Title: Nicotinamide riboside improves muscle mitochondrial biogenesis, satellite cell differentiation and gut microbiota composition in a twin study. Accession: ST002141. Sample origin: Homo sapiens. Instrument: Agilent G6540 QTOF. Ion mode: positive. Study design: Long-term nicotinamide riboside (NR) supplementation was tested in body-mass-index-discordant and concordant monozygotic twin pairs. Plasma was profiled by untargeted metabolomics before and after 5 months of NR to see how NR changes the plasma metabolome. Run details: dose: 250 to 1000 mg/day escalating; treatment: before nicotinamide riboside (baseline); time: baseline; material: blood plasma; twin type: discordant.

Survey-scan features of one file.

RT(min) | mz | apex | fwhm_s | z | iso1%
7.94 | 90.935 | 7.0e2 | 5 | - | -
7.94 | 300.201 | 4.2e2 | 3 | - | -
7.95 | 308.914 | 1.5e3 | 4 | - | -
7.95 | 366.909 | 1.1e3 | 2 | - | -
7.95 | 387.836 | 1.0e3 | 2 | - | -
7.95 | 284.914 | 8.9e2 | 2 | - | -
7.95 | 346.010 | 6.6e2 | 9 | - | -
7.95 | 393.289 | 4.0e2 | 4 | - | -
7.96 | 165.111 | 4.9e2 | 14 | - | -
7.96 | 225.131 | 4.4e2 | 5 | - | -
7.96 | 146.081 | 4.1e2 | 8 | - | -
7.97 | 103.955 | 2.3e3 | 208 | - | -
7.97 | 340.351 | 6.0e2 | 13 | - | -
7.97 | 484.803 | 5.0e2 | 4 | - | -
7.97 | 133.075 | 5.0e2 | 7 | - | -
7.98 | 358.368 | 6.6e2 | 24 | - | -
7.98 | 658.507 | 5.8e2 | 6 | - | -
7.98 | 546.489 | 4.3e2 | 7 | - | -
7.99 | 794.649 | 4.1e2 | 15 | - | -
8.00 | 708.508 | 7.1e2 | 32 | - | -
8.00 | 537.538 | 6.3e2 | 6 | - | -
8.00 | 600.465 | 4.5e2 | 7 | - | -
8.00 | 145.075 | 4.2e2 | 5 | - | -
8.03 | 202.997 | 4.1e2 | 10 | - | -
8.04 | 199.129 | 6.1e2 | 4 | - | -
8.04 | 172.956 | 6.0e2 | 6 | - | -
8.04 | 279.159 | 4.9e2 | 7 | - | -
8.04 | 378.321 | 3.9e2 | 7 | - | -
8.05 | 347.014 | 4.6e2 | 4 | - | -
8.06 | 130.159 | 1.9e3 | 97 | - | -
8.06 | 527.433 | 5.2e2 | 44 | - | -
8.06 | 754.613 | 4.6e2 | 8 | - | -
8.07 | 228.196 | 2.2e3 | 107 | - | -
8.07 | 257.222 | 4.7e2 | 5 | - | -
8.07 | 184.984 | 4.1e2 | 4 | - | -
8.08 | 143.116 | 6.7e2 | 8 | - | -
8.08 | 428.335 | 5.8e2 | 14 | - | -
8.09 | 208.135 | 7.1e2 | 2 | - | -
8.09 | 311.313 | 5.1e2 | 7 | - | -
8.10 | 218.979 | 9.2e2 | 2 | - | -
8.10 | 364.342 | 7.6e2 | 19 | - | -
8.10 | 322.288 | 4.1e2 | 9 | - | -
8.11 | 227.173 | 8.3e2 | 4 | - | -
8.13 | 64.016 | 1.7e3 | 14 | - | -
8.13 | 145.076 | 5.6e2 | 16 | - | -
8.13 | 401.875 | 4.8e2 | 7 | - | -
8.13 | 360.846 | 4.2e2 | 9 | - | -
8.13 | 724.729 | 4.1e2 | 3 | - | -
8.14 | 318.877 | 2.1e3 | 7 | - | -
8.14 | 448.835 | 1.9e3 | 5 | - | -
8.14 | 84.959 | 1.9e3 | 4 | - | -
8.14 | 385.902 | 1.9e3 | 5 | - | -
8.14 | 474.834 | 1.7e3 | 3 | - | -
8.14 | 160.180 | 8.6e2 | 7 | - | -
8.15 | 344.875 | 1.9e3 | 5 | - | -
8.15 | 359.903 | 1.6e3 | 5 | - | -
8.15 | 578.791 | 1.2e3 | 3 | - | -
8.15 | 604.789 | 9.2e2 | 2 | - | -
8.15 | 413.265 | 6.2e2 | 11 | - | -
8.15 | 552.794 | 6.0e2 | 5 | - | -
8.15 | 464.807 | 5.9e2 | 5 | - | -
8.15 | 600.470 | 5.3e2 | 15 | - | -
8.15 | 188.919 | 5.0e2 | 6 | - | -
8.15 | 542.820 | 5.0e2 | 4 | - | -
8.15 | 364.957 | 4.6e2 | 6 | - | -
8.15 | 682.752 | 4.3e2 | 6 | - | -
8.15 | 103.050 | 4.1e2 | 12 | - | -
8.16 | 140.918 | 6.0e2 | 5 | - | -
8.16 | 537.539 | 5.9e2 | 9 | - | -
8.16 | 620.777 | 5.7e2 | 4 | - | -
8.16 | 490.807 | 5.4e2 | 3 | - | -
8.16 | 412.863 | 5.3e2 | 4 | - | -
8.16 | 380.340 | 5.0e2 | 6 | - | -
8.16 | 199.137 | 4.9e2 | 7 | - | -
8.16 | 375.875 | 4.6e2 | 9 | - | -
8.16 | 546.488 | 4.4e2 | 6 | - | -
8.16 | 568.764 | 3.9e2 | 3 | - | -
8.17 | 282.905 | 1.6e3 | 10 | - | -
8.17 | 105.042 | 5.2e2 | 10 | - | -
8.18 | 323.932 | 9.8e2 | 16 | - | -
8.18 | 386.863 | 7.7e2 | 7 | - | -
8.18 | 438.806 | 5.4e2 | 5 | - | -
8.18 | 584.475 | 5.0e2 | 12 | - | -
8.19 | 496.420 | 7.7e2 | 15 | - | -
8.19 | 237.232 | 7.0e2 | 4 | - | -
8.19 | 427.889 | 7.0e2 | 8 | - | -
8.19 | 454.852 | 4.7e2 | 4 | - | -
8.20 | 284.293 | 6.4e2 | 7 | - | -
8.20 | 193.144 | 6.3e2 | 6 | - | -
8.21 | 307.908 | 4.0e2 | 11 | - | -
8.23 | 104.071 | 9.1e2 | 5 | - | -
8.23 | 211.087 | 4.8e2 | 7 | - | -
8.23 | 266.221 | 4.4e2 | 6 | - | -
8.24 | 271.916 | 9.6e2 | 17 | - | -
8.26 | 245.915 | 6.1e2 | 11 | - | -
8.27 | 614.482 | 6.2e2 | 15 | - | -
8.27 | 350.892 | 4.6e2 | 10 | - | -
8.27 | 336.317 | 4.5e2 | 3 | - | -
8.27 | 311.313 | 4.1e2 | 6 | - | -
8.28 | 165.111 | 5.1e2 | 11 | - | -
8.29 | 152.947 | 5.8e2 | 20 | - | -
8.29 | 308.294 | 5.1e2 | 6 | - | -
8.29 | 340.352 | 4.6e2 | 6 | - | -
8.30 | 203.064 | 7.7e2 | 8 | - | -
8.30 | 230.890 | 5.7e2 | 12 | - | -
8.30 | 546.487 | 5.0e2 | 5 | - | -
8.31 | 226.159 | 6.4e2 | 10 | - | -
8.31 | 193.976 | 4.0e2 | 6 | - | -
8.32 | 226.178 | 4.5e2 | 8 | - | -
8.34 | 119.089 | 1.1e3 | 23 | - | -
8.34 | 323.931 | 6.6e2 | 22 | - | -
8.34 | 156.113 | 4.0e2 | 4 | - | -
8.35 | 227.173 | 6.2e2 | 6 | - | -
8.35 | 708.504 | 5.1e2 | 7 | - | -
8.35 | 428.338 | 4.1e2 | 9 | - | -
8.36 | 708.510 | 5.9e2 | 64 | - | -
8.38 | 336.325 | 6.7e2 | 16 | - | -
8.38 | 199.130 | 5.8e2 | 16 | - | -
8.38 | 157.170 | 4.3e2 | 21 | - | -
8.39 | 519.932 | 6.7e2 | 2 | - | -
8.39 | 462.932 | 5.1e2 | 3 | - | -
8.39 | 311.314 | 4.2e2 | 6 | - | -
8.40 | 378.981 | 2.4e3 | 3 | - | -
8.40 | 503.959 | 1.2e3 | 3 | - | -
8.40 | 358.368 | 5.8e2 | 11 | - | -
8.40 | 781.643 | 5.1e2 | 8 | - | -
8.40 | 484.915 | 4.4e2 | 2 | - | -
8.40 | 476.957 | 3.9e2 | 3 | - | -
8.41 | 384.402 | 6.1e2 | 12 | - | -
8.43 | 142.097 | 7.0e2 | 7 | - | -
8.43 | 208.135 | 6.6e2 | 17 | - | -
8.44 | 136.112 | 8.2e2 | 4 | - | -
8.44 | 322.283 | 6.2e2 | 10 | - | -
8.44 | 218.980 | 5.3e2 | 7 | - | -
8.45 | 276.196 | 8.3e2 | 13 | - | -
8.46 | 437.346 | 7.5e2 | 6 | - | -
8.46 | 346.007 | 4.2e2 | 8 | - | -
8.47 | 244.192 | 8.3e2 | 13 | - | -
8.47 | 708.505 | 4.8e2 | 4 | - | -
8.47 | 211.002 | 4.3e2 | 10 | - | -
8.48 | 284.294 | 8.1e2 | 6 | - | -
8.48 | 145.076 | 5.8e2 | 8 | - | -
8.49 | 212.143 | 6.7e2 | 21 | - | -
8.49 | 428.333 | 6.6e2 | 6 | - | -
8.49 | 279.159 | 6.3e2 | 13 | - | -
8.49 | 308.293 | 4.5e2 | 13 | - | -
8.49 | 273.253 | 4.3e2 | 7 | - | -
8.50 | 151.035 | 5.3e2 | 5 | - | -
8.50 | 195.185 | 5.2e2 | 28 | - | -
8.51 | 378.322 | 4.5e2 | 7 | - | -
8.52 | 310.311 | 1.3e3 | 6 | - | -
8.52 | 208.132 | 5.3e2 | 16 | - | -
8.53 | 193.974 | 8.3e2 | 7 | - | -
8.53 | 226.159 | 5.6e2 | 9 | - | -
8.53 | 227.153 | 4.2e2 | 5 | - | -
8.55 | 512.415 | 7.3e2 | 24 | - | -
8.55 | 90.935 | 5.0e2 | 15 | - | -
8.56 | 565.568 | 4.9e2 | 29 | - | -
8.58 | 261.961 | 5.1e2 | 8 | - | -
8.59 | 218.981 | 4.8e2 | 4 | - | -
8.60 | 350.323 | 4.4e2 | 7 | - | -
8.60 | 151.035 | 4.0e2 | 20 | - | -
8.61 | 437.350 | 4.8e2 | 4 | - | -
8.61 | 272.233 | 4.2e2 | 5 | - | -
8.63 | 336.323 | 6.7e2 | 6 | - | -
8.64 | 496.422 | 9.4e2 | 21 | - | -
8.64 | 103.049 | 6.5e2 | 4 | - | -
8.64 | 226.180 | 5.1e2 | 11 | - | -
8.65 | 199.131 | 7.6e2 | 4 | - | -
8.65 | 225.131 | 6.9e2 | 20 | - | -
8.65 | 229.200 | 4.2e2 | 8 | - | -
8.66 | 239.148 | 5.3e2 | 8 | - | -
8.66 | 90.934 | 4.6e2 | 3 | - | -
8.66 | 513.416 | 4.3e2 | 6 | - | -
8.67 | 316.320 | 5.4e2 | 21 | - | -
8.68 | 556.442 | 6.3e2 | 15 | - | -
8.68 | 395.356 | 4.7e2 | 20 | - | -
8.70 | 439.381 | 5.7e2 | 24 | - | -
8.71 | 244.191 | 7.5e2 | 10 | - | -
8.72 | 214.915 | 5.4e2 | 8 | - | -
8.73 | 171.150 | 4.7e2 | 5 | - | -
8.74 | 339.347 | 1.7e3 | 9 | - | -
8.74 | 384.403 | 5.8e2 | 24 | - | -
8.74 | 165.112 | 5.2e2 | 20 | - | -
8.74 | 227.156 | 4.4e2 | 4 | - | -
8.75 | 312.362 | 1.2e3 | 57 | - | -
8.75 | 226.159 | 5.9e2 | 9 | - | -
8.76 | 350.326 | 6.6e2 | 26 | - | -
8.77 | 227.176 | 7.8e2 | 3 | - | -
8.77 | 226.180 | 5.7e2 | 18 | - | -
8.77 | 658.509 | 4.9e2 | 35 | - | -
8.77 | 230.890 | 4.2e2 | 7 | - | -
8.78 | 289.292 | 5.6e2 | 6 | - | -
8.78 | 298.878 | 5.1e2 | 4 | - | -
8.78 | 239.082 | 4.6e2 | 9 | - | -
8.78 | 218.983 | 4.2e2 | 15 | - | -
8.78 | 483.407 | 4.1e2 | 43 | - | -
8.79 | 512.420 | 4.7e2 | 7 | - | -
8.79 | 369.383 | 4.0e2 | 24 | - | -
8.80 | 276.196 | 8.5e2 | 18 | - | -
8.80 | 177.956 | 4.2e2 | 26 | - | -
8.81 | 364.342 | 5.6e2 | 17 | - | -
8.82 | 158.154 | 1.1e3 | 6 | - | -
8.82 | 322.286 | 4.4e2 | 34 | - | -
8.83 | 336.323 | 7.3e2 | 12 | - | -
8.84 | 123.084 | 7.6e2 | 16 | - | -
8.84 | 152.947 | 6.2e2 | 17 | - | -
8.84 | 129.102 | 5.9e2 | 18 | - | -
8.84 | 223.217 | 4.0e2 | 7 | - | -
8.85 | 384.347 | 1.1e3 | 4 | 1 | 30
8.85 | 675.675 | 4.7e2 | 53 | 1 | 62
8.87 | 437.346 | 7.9e2 | 9 | - | -
8.88 | 208.133 | 7.8e2 | 6 | - | -
8.88 | 452.394 | 7.3e2 | 21 | - | -
8.89 | 336.317 | 5.4e2 | 5 | - | -
8.91 | 512.417 | 7.0e2 | 23 | - | -
8.91 | 540.445 | 5.5e2 | 12 | - | -
8.92 | 103.050 | 6.3e2 | 12 | - | -
8.92 | 372.348 | 4.5e2 | 6 | - | -
8.94 | 195.150 | 4.8e2 | 4 | - | -
8.94 | 413.266 | 4.2e2 | 12 | - | -
8.95 | 123.056 | 4.9e2 | 5 | - | -
8.97 | 145.985 | 4.9e2 | 16 | - | -
8.97 | 243.288 | 4.6e2 | 30 | - | -
8.98 | 199.131 | 7.2e2 | 10 | - | -
8.98 | 227.175 | 5.2e2 | 7 | - | -
8.99 | 212.143 | 5.0e2 | 28 | - | -
8.99 | 325.201 | 4.8e2 | 12 | - | -
9.01 | 540.448 | 5.1e2 | 31 | - | -
9.02 | 226.159 | 6.5e2 | 19 | - | -
9.03 | 229.199 | 4.8e2 | 8 | - | -
9.03 | 266.224 | 4.7e2 | 7 | - | -
9.03 | 393.293 | 4.5e2 | 11 | - | -
9.05 | 384.351 | 6.7e2 | 5 | - | -
9.05 | 483.408 | 5.3e2 | 10 | - | -
9.05 | 226.178 | 4.3e2 | 8 | - | -
9.06 | 218.985 | 4.1e2 | 8 | - | -
9.07 | 336.320 | 6.5e2 | 5 | - | -
9.07 | 413.265 | 5.5e2 | 10 | - | -
9.07 | 571.460 | 4.0e2 | 4 | - | -
9.08 | 422.331 | 4.4e2 | 10 | - | -
9.08 | 385.353 | 4.4e2 | 5 | - | -
9.08 | 157.170 | 3.9e2 | 6 | - | -
9.09 | 230.890 | 4.7e2 | 20 | - | -
9.10 | 780.630 | 6.5e2 | 4 | - | -
9.10 | 316.322 | 5.1e2 | 11 | - | -
9.10 | 203.065 | 5.0e2 | 9 | - | -
9.11 | 679.508 | 4.6e2 | 2 | - | -
9.13 | 229.196 | 5.5e2 | 4 | - | -
9.13 | 237.233 | 5.2e2 | 16 | - | -
9.13 | 754.620 | 4.9e2 | 22 | - | -
9.14 | 165.111 | 6.7e2 | 21 | - | -
9.14 | 614.483 | 5.2e2 | 38 | - | -
9.14 | 565.564 | 4.5e2 | 9 | - | -
9.15 | 537.535 | 9.8e2 | 23 | - | -
9.15 | 122.054 | 9.2e2 | 24 | - | -
9.15 | 158.962 | 4.0e2 | 7 | - | -
9.16 | 235.001 | 1.4e3 | 6 | - | -
9.16 | 199.128 | 6.9e2 | 12 | - | -
9.16 | 123.083 | 5.7e2 | 21 | - | -
9.17 | 284.295 | 6.4e2 | 28 | - | -
9.18 | 111.055 | 5.4e2 | 16 | - | -
9.18 | 527.436 | 4.6e2 | 31 | - | -
9.19 | 279.161 | 7.6e2 | 7 | - | -
9.20 | 123.055 | 4.2e2 | 20 | - | -
9.22 | 780.636 | 6.9e2 | 27 | 1 | 44
9.22 | 143.118 | 6.5e2 | 11 | - | -
9.22 | 218.982 | 5.0e2 | 9 | - | -
9.23 | 193.972 | 6.2e2 | 11 | - | -
9.23 | 452.394 | 5.8e2 | 20 | - | -
9.23 | 336.317 | 4.5e2 | 3 | - | -
9.24 | 340.350 | 4.8e2 | 10 | - | -
9.25 | 251.184 | 5.2e2 | 9 | - | -
9.25 | 512.413 | 5.1e2 | 20 | - | -
9.26 | 384.347 | 1.2e3 | 15 | - | -
9.26 | 279.160 | 6.1e2 | 10 | - | -
9.27 | 158.153 | 1.4e3 | 6 | - | -
9.27 | 439.387 | 4.1e2 | 6 | - | -
9.27 | 538.538 | 4.0e2 | 13 | - | -
9.28 | 137.071 | 5.4e2 | 9 | - | -
9.28 | 546.487 | 4.2e2 | 9 | - | -
9.29 | 208.133 | 8.7e2 | 23 | - | -
9.29 | 244.191 | 8.6e2 | 34 | - | -
9.30 | 428.338 | 5.5e2 | 38 | - | -
9.30 | 272.233 | 5.1e2 | 24 | - | -
9.31 | 152.118 | 1.1e3 | 15 | - | -
9.31 | 168.123 | 7.4e2 | 11 | - | -
9.31 | 145.985 | 5.1e2 | 8 | - | -
9.33 | 104.070 | 8.5e2 | 9 | - | -
9.34 | 181.132 | 4.8e2 | 4 | - | -
9.35 | 103.050 | 4.6e2 | 20 | - | -
9.36 | 483.408 | 4.2e2 | 13 | - | -
9.37 | 227.173 | 6.2e2 | 16 | - | -
9.37 | 195.186 | 4.5e2 | 6 | - | -
9.38 | 226.159 | 5.6e2 | 6 | - | -
9.38 | 340.349 | 4.3e2 | 8 | - | -
9.38 | 295.212 | 4.0e2 | 6 | - | -
9.40 | 151.035 | 7.0e2 | 4 | - | -
9.40 | 157.170 | 5.7e2 | 6 | - | -
9.41 | 145.986 | 5.3e2 | 12 | - | -
9.41 | 393.289 | 5.3e2 | 7 | - | -
9.42 | 212.146 | 5.5e2 | 15 | - | -
9.42 | 193.972 | 4.3e2 | 4 | - | -
9.42 | 171.147 | 4.3e2 | 4 | - | -
9.42 | 210.163 | 4.1e2 | 7 | - | -
9.43 | 316.321 | 4.4e2 | 25 | - | -
9.44 | 244.192 | 8.0e2 | 9 | - | -
9.44 | 211.002 | 3.9e2 | 12 | - | -
9.46 | 276.199 | 7.2e2 | 6 | - | -
9.46 | 181.168 | 4.2e2 | 8 | - | -
9.47 | 111.055 | 5.8e2 | 4 | - | -
9.49 | 193.142 | 9.9e2 | 4 | - | -
9.50 | 162.127 | 4.0e2 | 9 | - | -
9.51 | 172.956 | 6.5e2 | 16 | - | -
9.51 | 313.365 | 4.0e2 | 12 | - | -
9.54 | 452.395 | 5.5e2 | 18 | - | -
9.54 | 195.185 | 4.9e2 | 13 | - | -
9.55 | 226.160 | 6.5e2 | 4 | - | -
9.55 | 199.144 | 5.2e2 | 5 | - | -
9.55 | 239.149 | 4.8e2 | 9 | - | -
9.55 | 540.449 | 4.0e2 | 11 | - | -
9.56 | 336.324 | 6.0e2 | 21 | - | -
9.56 | 123.055 | 5.9e2 | 20 | - | -
9.56 | 571.460 | 4.0e2 | 11 | - | -
9.57 | 225.129 | 7.4e2 | 4 | - | -
9.57 | 781.639 | 4.6e2 | 35 | - | -
9.57 | 137.071 | 4.5e2 | 12 | - | -
9.59 | 123.085 | 7.3e2 | 9 | - | -
9.59 | 165.112 | 6.5e2 | 31 | - | -
9.59 | 483.410 | 4.1e2 | 12 | - | -
9.60 | 174.953 | 4.6e2 | 6 | - | -
9.61 | 212.145 | 5.9e2 | 10 | - | -
9.62 | 239.080 | 5.0e2 | 12 | - | -
9.63 | 408.366 | 6.0e2 | 29 | - | -
9.63 | 251.185 | 5.5e2 | 4 | - | -
9.63 | 413.265 | 5.3e2 | 20 | - | -
9.63 | 358.367 | 5.3e2 | 5 | - | -
9.64 | 199.130 | 5.9e2 | 16 | - | -
9.64 | 340.351 | 4.9e2 | 10 | - | -
9.64 | 203.064 | 4.6e2 | 10 | - | -
9.65 | 223.217 | 4.2e2 | 12 | - | -
9.65 | 131.929 | 4.0e2 | 18 | - | -
9.66 | 600.469 | 4.6e2 | 7 | - | -
9.66 | 546.485 | 4.0e2 | 4 | - | -
9.68 | 708.503 | 4.4e2 | 7 | - | -
9.68 | 214.253 | 4.0e2 | 7 | - | -
9.69 | 364.342 | 4.4e2 | 9 | - | -
9.70 | 208.134 | 8.4e2 | 9 | - | -
9.70 | 279.160 | 7.9e2 | 20 | - | -
9.70 | 230.891 | 4.5e2 | 9 | - | -
9.70 | 103.050 | 4.4e2 | 28 | - | -
9.70 | 614.484 | 4.3e2 | 20 | - | -
9.72 | 276.198 | 8.5e2 | 4 | - | -
9.74 | 437.346 | 1.1e3 | 13 | - | -
9.75 | 152.946 | 6.2e2 | 6 | - | -
9.77 | 199.141 | 5.5e2 | 10 | - | -
9.78 | 435.322 | 1.1e3 | 32 | - | -
9.78 | 276.195 | 7.7e2 | 4 | - | -
9.78 | 251.184 | 6.7e2 | 4 | - | -
9.79 | 271.916 | 8.4e2 | 12 | - | -
9.79 | 512.416 | 5.3e2 | 43 | - | -
9.80 | 309.227 | 5.4e2 | 13 | - | -
9.80 | 239.148 | 5.1e2 | 7 | - | -
9.80 | 675.677 | 4.4e2 | 8 | - | -
9.81 | 393.289 | 5.6e2 | 20 | - | -
9.83 | 424.361 | 7.2e2 | 7 | - | -
9.84 | 584.476 | 4.6e2 | 5 | - | -
9.84 | 413.266 | 4.1e2 | 14 | - | -
9.86 | 122.054 | 6.3e2 | 10 | - | -
9.86 | 255.943 | 5.7e2 | 7 | - | -
9.86 | 145.985 | 4.9e2 | 27 | - | -
9.88 | 182.985 | 2.2e3 | 126 | 1 | 14
9.88 | 239.148 | 5.8e2 | 6 | - | -
9.88 | 223.156 | 5.0e2 | 4 | - | -
9.89 | 239.082 | 6.1e2 | 5 | - | -
9.89 | 422.326 | 4.1e2 | 21 | - | -
9.90 | 244.192 | 7.4e2 | 10 | - | -
9.92 | 780.627 | 4.1e2 | 3 | - | -
9.93 | 193.974 | 5.6e2 | 6 | - | -
9.93 | 193.930 | 3.9e2 | 6 | - | -
9.94 | 394.165 | 9.5e2 | 44 | - | -
9.94 | 276.197 | 7.4e2 | 8 | - | -
9.94 | 336.324 | 6.8e2 | 13 | - | -
9.94 | 754.619 | 4.0e2 | 12 | - | -
9.95 | 195.185 | 6.2e2 | 10 | - | -
9.95 | 212.147 | 5.3e2 | 20 | - | -
9.95 | 139.075 | 4.7e2 | 4 | - | -
9.95 | 428.336 | 4.1e2 | 13 | - | -
9.96 | 181.169 | 4.3e2 | 6 | - | -
9.97 | 279.161 | 5.9e2 | 3 | - | -
10.00 | 340.350 | 5.3e2 | 25 | - | -
10.01 | 112.039 | 5.3e2 | 16 | - | -
10.01 | 424.366 | 4.2e2 | 4 | - | -
10.02 | 295.211 | 8.1e2 | 15 | - | -
10.02 | 350.326 | 8.0e2 | 10 | - | -
10.02 | 244.190 | 7.0e2 | 6 | - | -
10.02 | 111.055 | 4.6e2 | 19 | - | -
10.03 | 84.959 | 5.4e2 | 24 | - | -
10.04 | 203.063 | 5.4e2 | 16 | - | -
10.04 | 380.337 | 4.2e2 | 8 | - | -
